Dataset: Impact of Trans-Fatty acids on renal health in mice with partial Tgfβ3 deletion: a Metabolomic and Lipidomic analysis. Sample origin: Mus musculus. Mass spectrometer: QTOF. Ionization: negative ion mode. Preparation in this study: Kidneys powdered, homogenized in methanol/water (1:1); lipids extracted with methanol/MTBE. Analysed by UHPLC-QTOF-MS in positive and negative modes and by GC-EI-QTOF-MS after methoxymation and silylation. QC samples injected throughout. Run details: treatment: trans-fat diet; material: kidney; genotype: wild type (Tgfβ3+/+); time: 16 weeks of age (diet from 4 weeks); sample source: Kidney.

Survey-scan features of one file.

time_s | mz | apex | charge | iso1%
752 | 737.534 | 6.0e3 | 1 | 48
754 | 877.523 | 5.6e3 | - | -
765 | 760.492 | 5.6e3 | 1 | 59
769 | 819.515 | 6.5e3 | 1 | 56
769 | 712.492 | 4.7e3 | 1 | 43
771 | 736.492 | 1.4e4 | 1 | 45
773 | 750.529 | 1.0e4 | 1 | 42
774 | 383.983 | 1.9e4 | - | -
775 | 795.517 | 4.4e3 | 1 | 53
776 | 772.521 | 4.6e3 | - | -
780 | 771.518 | 8.8e3 | - | -
781 | 848.544 | 1.3e4 | 1 | 49
786 | 881.518 | 1.2e4 | 1 | 50
790 | 824.544 | 1.7e4 | 1 | 49
790 | 833.518 | 1.2e4 | 1 | 50
794 | 857.519 | 5.5e4 | 1 | 45
794 | 800.545 | 2.7e4 | - | -
795 | 786.508 | 2.0e4 | - | -
795 | 769.502 | 4.8e3 | - | -
797 | 801.548 | 1.3e4 | - | -
797 | 898.559 | 4.0e3 | 1 | 58
798 | 787.511 | 1.0e4 | - | -
800 | 808.549 | 9.4e3 | 1 | 54
801 | 750.583 | 1.0e4 | 1 | 27
801 | 688.492 | 4.1e3 | - | -
803 | 773.581 | 1.5e4 | 1 | 44
804 | 874.560 | 2.3e4 | 1 | 56
806 | 582.512 | 1.5e5 | 1 | 35
806 | 681.427 | 2.2e4 | 1 | 46
806 | 536.505 | 8.3e3 | 1 | 35
806 | 599.501 | 7.8e3 | - | -
806 | 650.497 | 6.8e3 | - | -
807 | 671.398 | 1.1e4 | 1 | 40
807 | 572.482 | 9.8e3 | 1 | 40
807 | 664.448 | 6.3e3 | 1 | 44
808 | 719.487 | 5.2e3 | - | -
814 | 761.577 | 4.3e3 | - | -
817 | 844.532 | 1.1e4 | 1 | 52
818 | 776.546 | 1.5e5 | 1 | 39
821 | 902.113 | 4.5e3 | - | -
822 | 830.495 | 1.1e4 | 1 | 47
823 | 762.509 | 1.3e5 | 1 | 42
823 | 809.521 | 8.7e3 | 1 | 46
823 | 192.993 | 6.0e3 | - | -
824 | 760.549 | 4.1e3 | - | -
825 | 918.547 | 2.1e4 | 1 | 51
825 | 744.497 | 5.9e3 | - | -
825 | 986.533 | 5.6e3 | 1 | 57
826 | 850.563 | 3.8e5 | 1 | 49
827 | 980.937 | 4.9e3 | - | -
828 | 714.508 | 5.3e4 | 1 | 39
829 | 720.495 | 4.6e3 | - | -
831 | 1044.932 | 1.5e4 | - | -
831 | 149.008 | 7.3e3 | - | -
832 | 835.566 | 1.4e4 | - | -
832 | 745.502 | 1.1e4 | - | -
832 | 874.483 | 6.7e3 | 1 | 55
833 | 738.510 | 4.2e5 | 1 | 42
833 | 806.495 | 2.3e4 | 1 | 48
833 | 883.430 | 4.0e3 | - | -
835 | 859.534 | 9.2e3 | 1 | 57
836 | 834.565 | 2.8e4 | - | -
837 | 802.563 | 4.0e5 | 1 | 43
840 | 826.563 | 4.9e5 | 1 | 46
840 | 870.547 | 2.0e4 | - | -
841 | 962.534 | 6.0e3 | - | -
842 | 883.534 | 6.0e4 | 1 | 50
842 | 805.569 | 7.7e3 | - | -
843 | 894.547 | 2.4e4 | 1 | 53
847 | 773.533 | 7.1e3 | - | -
848 | 938.534 | 5.5e3 | - | -
848 | 822.561 | 3.9e3 | 1 | 49
852 | 770.513 | 3.4e4 | 1 | 54
852 | 871.550 | 1.0e4 | 1 | 31
853 | 810.564 | 1.2e4 | 1 | 51
856 | 788.525 | 1.7e5 | 1 | 46
856 | 856.511 | 1.1e4 | 1 | 60
858 | 876.576 | 3.9e4 | 1 | 51
858 | 860.578 | 8.4e3 | 1 | 49
858 | 690.507 | 5.5e3 | 1 | 45
859 | 775.597 | 3.0e4 | 1 | 49
863 | 740.525 | 1.2e5 | 1 | 41
865 | 843.541 | 9.2e3 | 1 | 60
866 | 846.547 | 2.1e4 | 1 | 49
867 | 778.563 | 4.6e5 | 1 | 40
868 | 914.533 | 5.0e3 | 1 | 47
869 | 718.537 | 7.6e3 | - | -
871 | 900.498 | 1.0e4 | - | -
871 | 909.446 | 6.3e3 | - | -
872 | 764.527 | 7.6e5 | 1 | 47
872 | 910.451 | 7.2e3 | 1 | 42
873 | 832.511 | 4.4e4 | 1 | 47
875 | 782.497 | 1.6e4 | 1 | 46
875 | 721.502 | 1.1e4 | - | -
878 | 828.577 | 1.7e5 | 1 | 44
878 | 901.501 | 5.4e3 | - | -
882 | 896.562 | 1.0e4 | 1 | 49
882 | 814.500 | 7.6e3 | 1 | 49
883 | 746.514 | 1.1e5 | - | -
884 | 791.541 | 6.0e3 | - | -
886 | 852.578 | 2.4e5 | 1 | 47
886 | 920.562 | 1.3e4 | 1 | 53
887 | 762.565 | 2.2e4 | 1 | 42
887 | 752.523 | 8.5e3 | 1 | 51
893 | 810.561 | 1.4e4 | 1 | 46
893 | 790.514 | 1.2e4 | - | -
894 | 722.514 | 1.9e5 | 1 | 40
895 | 698.513 | 1.5e4 | 1 | 46
897 | 716.523 | 2.7e4 | 1 | 43
897 | 225.026 | 5.5e3 | - | -
898 | 836.583 | 3.3e5 | 1 | 47
898 | 904.568 | 1.7e4 | 1 | 54
898 | 869.555 | 8.9e3 | - | -
899 | 747.518 | 7.2e4 | - | -
899 | 909.549 | 2.1e4 | 1 | 51
902 | 808.513 | 4.7e4 | 1 | 46
902 | 872.563 | 2.1e4 | 1 | 49
902 | 940.549 | 5.6e3 | 1 | 54
903 | 804.579 | 4.0e5 | 1 | 43
903 | 784.511 | 6.9e3 | 1 | 46
904 | 861.553 | 2.2e4 | 1 | 49
906 | 923.629 | 5.9e3 | 1 | 53
909 | 885.553 | 4.1e5 | 1 | 48
909 | 801.612 | 6.6e3 | - | -
911 | 953.536 | 1.3e4 | 1 | 56
913 | 239.060 | 1.1e4 | - | -
914 | 812.581 | 5.7e4 | 1 | 48
915 | 788.581 | 2.5e4 | 1 | 46
915 | 610.541 | 7.3e3 | 1 | 36
919 | 772.531 | 2.5e5 | 1 | 46
920 | 860.580 | 1.6e4 | - | -
920 | 908.503 | 5.3e3 | - | -
921 | 840.516 | 1.8e4 | 1 | 48
926 | 790.540 | 1.0e5 | 1 | 44
926 | 858.526 | 8.7e3 | 1 | 53
927 | 930.581 | 4.9e3 | 1 | 60
928 | 748.530 | 2.2e5 | 1 | 43
928 | 724.528 | 1.9e4 | 1 | 44
928 | 816.516 | 1.5e4 | 1 | 45
929 | 862.597 | 6.9e4 | 1 | 48
929 | 760.518 | 5.5e3 | 1 | 45
929 | 884.504 | 4.6e3 | - | -
930 | 878.592 | 5.1e4 | 1 | 50
931 | 742.540 | 1.1e5 | 1 | 41
936 | 902.513 | 1.3e4 | 1 | 51
936 | 866.464 | 4.6e3 | 1 | 56
936 | 897.493 | 3.9e3 | - | -
937 | 766.542 | 1.2e6 | 1 | 48
937 | 911.461 | 8.8e3 | - | -
938 | 912.466 | 9.2e3 | 1 | 42
939 | 896.496 | 4.9e3 | - | -
939 | 770.562 | 4.1e3 | - | -
940 | 834.528 | 7.7e4 | 1 | 46
942 | 830.947 | 6.6e3 | - | -
944 | 223.028 | 4.1e4 | 1 | 21
944 | 765.584 | 1.3e4 | - | -
945 | 808.605 | 1.0e4 | 1 | 49
946 | 830.593 | 1.6e5 | 1 | 44
948 | 854.593 | 1.9e5 | 1 | 47
948 | 764.581 | 3.0e4 | - | -
949 | 761.577 | 5.6e3 | - | -
951 | 898.578 | 1.0e4 | 1 | 50
952 | 922.578 | 1.2e4 | 1 | 53
955 | 636.557 | 5.0e3 | 1 | 42
956 | 887.565 | 4.3e4 | 1 | 50
956 | 165.041 | 5.3e3 | - | -
958 | 700.529 | 3.7e4 | 1 | 44
960 | 787.532 | 8.8e3 | 1 | 32
962 | 810.531 | 1.8e5 | 1 | 44
962 | 702.539 | 6.5e3 | - | -
963 | 832.510 | 1.4e4 | 1 | 48
964 | 838.598 | 1.1e5 | 1 | 47
964 | 906.583 | 8.6e3 | 1 | 53
966 | 786.529 | 1.9e4 | - | -
966 | 816.656 | 7.1e3 | 1 | 46
966 | 862.657 | 6.3e3 | 1 | 54
968 | 860.591 | 1.5e4 | 1 | 52
968 | 900.498 | 4.7e3 | 1 | 52
969 | 911.561 | 8.8e3 | - | -
972 | 912.565 | 5.0e3 | - | -
974 | 91.022 | 7.5e3 | - | -
978 | 803.628 | 2.6e4 | 1 | 54
981 | 790.598 | 9.6e4 | 1 | 44
981 | 806.591 | 2.9e4 | 1 | 47
981 | 886.606 | 6.8e3 | - | -
983 | 842.532 | 2.1e4 | 1 | 49
984 | 774.546 | 2.3e5 | 1 | 45
984 | 858.593 | 8.1e3 | - | -
985 | 792.558 | 5.1e4 | 1 | 47
985 | 910.519 | 6.5e3 | - | -
985 | 860.541 | 5.7e3 | 1 | 59
987 | 859.590 | 4.0e3 | - | -
988 | 1175.775 | 4.0e3 | 1 | 77
990 | 780.559 | 3.9e3 | 1 | 49
991 | 856.606 | 3.5e4 | 1 | 46
991 | 662.573 | 4.6e3 | 1 | 47
992 | 846.666 | 4.1e3 | 1 | 53
994 | 726.544 | 2.8e4 | 1 | 42
995 | 750.546 | 2.4e5 | 1 | 44
995 | 818.531 | 2.1e4 | 1 | 52
996 | 886.524 | 7.2e3 | - | -
998 | 744.555 | 2.3e4 | 1 | 45
1002 | 841.615 | 6.4e3 | 1 | 36
1003 | 878.603 | 6.5e4 | 1 | 48
1003 | 728.554 | 4.2e3 | - | -
1004 | 753.558 | 5.8e3 | - | -
1004 | 946.588 | 4.1e3 | 1 | 66
1012 | 794.569 | 1.7e4 | 1 | 43
1012 | 136.984 | 4.3e3 | - | -
1014 | 864.612 | 2.6e4 | 1 | 53
1015 | 180.974 | 4.0e3 | - | -
1016 | 638.573 | 7.3e3 | 1 | 43
1019 | 832.608 | 1.1e5 | - | -
1022 | 833.611 | 4.8e4 | 1 | 29
1022 | 900.594 | 9.7e3 | - | -
1023 | 206.973 | 6.1e3 | - | -
1025 | 829.645 | 5.7e4 | 1 | 49
1025 | 813.545 | 4.8e3 | 1 | 26
1025 | 874.605 | 3.9e3 | 1 | 53
1026 | 901.597 | 5.0e3 | - | -
1028 | 897.631 | 5.9e3 | - | -
1028 | 162.983 | 5.0e3 | - | -
1028 | 702.544 | 4.3e3 | 1 | 42
1030 | 770.569 | 3.9e3 | - | -
1031 | 862.606 | 1.4e4 | 1 | 49
1031 | 816.611 | 5.1e3 | - | -
1035 | 1016.724 | 1.2e4 | 1 | 68
1035 | 828.656 | 6.7e3 | - | -
1035 | 882.617 | 6.2e3 | - | -
1036 | 774.413 | 4.5e3 | - | -
1037 | 836.546 | 1.6e4 | 1 | 50
1038 | 755.489 | 4.2e3 | 1 | 43
1039 | 849.669 | 5.2e3 | 1 | 64
1040 | 776.560 | 6.6e4 | 1 | 47
1040 | 844.546 | 7.3e3 | - | -
1046 | 904.617 | 6.8e3 | 1 | 59
1046 | 309.963 | 4.5e3 | - | -
1048 | 817.636 | 4.3e3 | - | -
1049 | 855.660 | 2.7e4 | - | -
1053 | 654.560 | 5.3e3 | 1 | 46
1053 | 732.576 | 4.2e3 | - | -
1054 | 664.589 | 5.0e4 | 1 | 42
1054 | 856.662 | 1.5e4 | - | -
1054 | 681.578 | 4.8e3 | 1 | 49
1054 | 753.477 | 4.6e3 | 1 | 54
1055 | 763.505 | 8.1e3 | 1 | 53
1056 | 728.560 | 1.5e4 | 1 | 42
1057 | 892.619 | 3.3e4 | 1 | 49
1057 | 788.544 | 1.9e4 | - | -
1057 | 875.684 | 4.3e3 | 1 | 49
1059 | 858.622 | 7.8e3 | 1 | 47
1061 | 684.614 | 3.9e3 | 1 | 45
1065 | 790.401 | 4.0e3 | 1 | 43
1066 | 778.574 | 1.7e4 | 1 | 50
1066 | 789.546 | 8.9e3 | - | -
1066 | 800.428 | 4.9e3 | 1 | 58
1067 | 781.504 | 4.9e3 | 1 | 64
1070 | 690.604 | 2.5e4 | 1 | 46
1071 | 824.429 | 8.2e3 | 1 | 54
1071 | 805.504 | 7.7e3 | - | -
1071 | 810.455 | 5.7e3 | 1 | 52
1071 | 820.479 | 4.4e3 | 1 | 53
1072 | 1094.929 | 1.0e4 | 1 | 25
1072 | 834.457 | 8.1e3 | 1 | 57
1072 | 779.503 | 6.6e3 | 1 | 48
1073 | 854.671 | 4.8e3 | - | -
1074 | 814.400 | 4.5e3 | 1 | 56
1077 | 888.623 | 2.1e4 | 1 | 54
1080 | 843.659 | 9.1e3 | 1 | 50
1082 | 866.626 | 5.4e3 | - | -
1084 | 792.611 | 6.7e3 | - | -
1085 | 1018.740 | 4.5e3 | 1 | 67
1087 | 967.633 | 4.7e3 | - | -
1089 | 831.661 | 1.3e5 | 1 | 47
1090 | 899.646 | 1.3e4 | 1 | 52
1099 | 678.604 | 9.3e3 | 1 | 53
1107 | 666.605 | 4.5e4 | 1 | 44
1107 | 765.521 | 8.0e3 | 1 | 48
1107 | 683.595 | 4.4e3 | - | -
1107 | 755.493 | 3.9e3 | 1 | 52
1108 | 656.575 | 5.1e3 | 1 | 42
1110 | 906.634 | 3.3e4 | 1 | 51
1122 | 856.686 | 1.0e4 | - | -
1129 | 858.679 | 4.2e4 | - | -
1133 | 857.677 | 8.4e4 | - | -
1133 | 925.662 | 1.0e4 | - | -
1136 | 890.639 | 1.4e4 | 1 | 53
1137 | 926.665 | 5.0e3 | - | -
1141 | 709.610 | 7.3e3 | 1 | 50
1142 | 692.621 | 8.8e4 | 1 | 43
1142 | 682.592 | 8.8e3 | 1 | 44
1142 | 781.508 | 8.4e3 | 1 | 52
1142 | 760.607 | 4.7e3 | 1 | 50
1142 | 774.556 | 4.6e3 | 1 | 54
1143 | 791.537 | 1.3e4 | 1 | 49
1147 | 712.645 | 4.8e3 | 1 | 51
1150 | 680.620 | 1.0e4 | 1 | 49
1153 | 846.678 | 9.0e3 | 1 | 31
1156 | 845.675 | 1.7e4 | - | -
1166 | 373.954 | 4.7e3 | - | -
1171 | 383.982 | 1.1e4 | - | -
1189 | 711.625 | 5.4e3 | 1 | 49
1190 | 694.636 | 6.9e4 | 1 | 45
1190 | 793.552 | 9.2e3 | 1 | 55
1190 | 684.606 | 6.5e3 | 1 | 45
1190 | 783.523 | 6.0e3 | 1 | 55
1199 | 859.691 | 6.6e4 | 1 | 48
1200 | 927.677 | 9.1e3 | 1 | 55
1257 | 100.934 | 2.4e4 | - | -
1355 | 101.950 | 7.4e3 | - | -
1361 | 244.985 | 4.1e3 | - | -
1363 | 481.973 | 9.0e3 | 1 | 10
1363 | 281.986 | 7.1e3 | - | -
1363 | 144.992 | 5.4e3 | - | -
1364 | 331.983 | 9.2e3 | - | -
1364 | 542.967 | 4.2e3 | - | -
1365 | 442.973 | 7.1e3 | - | -
1365 | 231.989 | 4.1e3 | - | -
1366 | 280.983 | 1.1e5 | - | -
1366 | 494.969 | 1.3e4 | - | -
1366 | 394.976 | 4.8e3 | - | -
1366 | 662.954 | 3.9e3 | 1 | 20
1367 | 380.977 | 1.2e5 | 1 | 8
1367 | 430.974 | 1.1e5 | 1 | 9
1367 | 631.963 | 4.8e3 | - | -
1367 | 562.962 | 4.0e3 | - | -
1368 | 330.980 | 1.4e5 | - | -
1368 | 480.970 | 9.5e4 | - | -
1368 | 594.963 | 2.6e4 | 1 | 13
1368 | 444.972 | 6.5e3 | - | -
1368 | 492.970 | 5.7e3 | 1 | 13
1368 | 612.958 | 4.5e3 | - | -
1369 | 530.967 | 7.3e4 | 1 | 11
1369 | 342.980 | 9.7e3 | - | -
1370 | 644.959 | 3.1e4 | - | -
1371 | 168.989 | 5.7e3 | - | -
1372 | 580.964 | 4.9e4 | - | -
1372 | 744.953 | 3.3e4 | - | -
1372 | 544.966 | 1.9e4 | 1 | 12
1372 | 118.993 | 4.8e3 | - | -
1373 | 392.976 | 7.9e3 | - | -
1374 | 630.960 | 3.3e4 | - | -
1375 | 694.956 | 3.1e4 | 1 | 15
1381 | 581.966 | 6.1e3 | - | -
1382 | 745.955 | 5.4e3 | - | -
1383 | 681.960 | 4.0e3 | - | -
1384 | 98.955 | 4.9e3 | - | -
1385 | 645.962 | 4.2e3 | - | -
1390 | 156.997 | 7.0e3 | 1 | 10
1437 | 101.950 | 6.8e3 | - | -
1445 | 221.947 | 8.9e3 | - | -
1482 | 180.973 | 4.8e3 | - | -
1540 | 378.918 | 4.2e3 | - | -
1543 | 235.927 | 8.4e3 | - | -
1558 | 127.870 | 5.8e3 | - | -
1562 | 180.973 | 6.0e3 | - | -
1567 | 310.931 | 4.6e3 | - | -
1590 | 304.914 | 6.9e3 | - | -
1595 | 119.036 | 7.3e3 | - | -
1608 | 242.943 | 6.9e3 | - | -
1612 | 995.938 | 4.0e3 | - | -
1613 | 125.873 | 9.2e3 | - | -
1616 | 91.913 | 5.7e3 | - | -
1642 | 101.941 | 1.4e4 | - | -
1672 | 180.973 | 6.3e3 | - | -
1677 | 288.936 | 3.9e3 | - | -
1720 | 180.973 | 7.3e3 | - | -
1760 | 888.936 | 4.1e3 | - | -
1762 | 180.973 | 6.6e3 | - | -
1798 | 101.950 | 6.7e3 | - | -
1804 | 180.973 | 7.1e3 | - | -
1853 | 383.982 | 5.5e3 | - | -
1860 | 180.973 | 7.3e3 | - | -
1878 | 134.865 | 4.3e3 | - | -
1884 | 136.984 | 4.4e3 | - | -
1905 | 838.939 | 3.9e3 | - | -
1920 | 180.973 | 6.2e3 | - | -
1930 | 112.986 | 2.2e4 | - | -
1935 | 248.961 | 9.0e3 | - | -
1936 | 162.893 | 4.9e3 | - | -
1937 | 805.984 | 4.0e3 | - | -
1939 | 316.948 | 6.8e3 | - | -
1941 | 966.001 | 9.7e4 | 1 | 18
1941 | 384.935 | 4.2e3 | - | -
1960 | 213.056 | 2.4e4 | - | -
1960 | 204.941 | 4.1e3 | - | -
1961 | 121.029 | 2.0e4 | 1 | 10
1961 | 92.027 | 9.0e3 | - | -
1961 | 93.035 | 7.8e3 | - | -
1961 | 197.061 | 7.7e3 | 1 | 18
1961 | 215.052 | 6.7e3 | - | -
1961 | 317.082 | 6.3e3 | - | -
1961 | 151.040 | 5.6e3 | - | -
1962 | 289.087 | 2.3e4 | 1 | 19
1962 | 101.951 | 1.6e4 | - | -
1962 | 145.933 | 1.5e4 | - | -
1962 | 292.983 | 1.3e4 | - | -
1962 | 189.932 | 1.0e4 | - | -
1963 | 130.966 | 3.9e4 | 1 | 3
1963 | 304.914 | 2.0e4 | 1 | 9
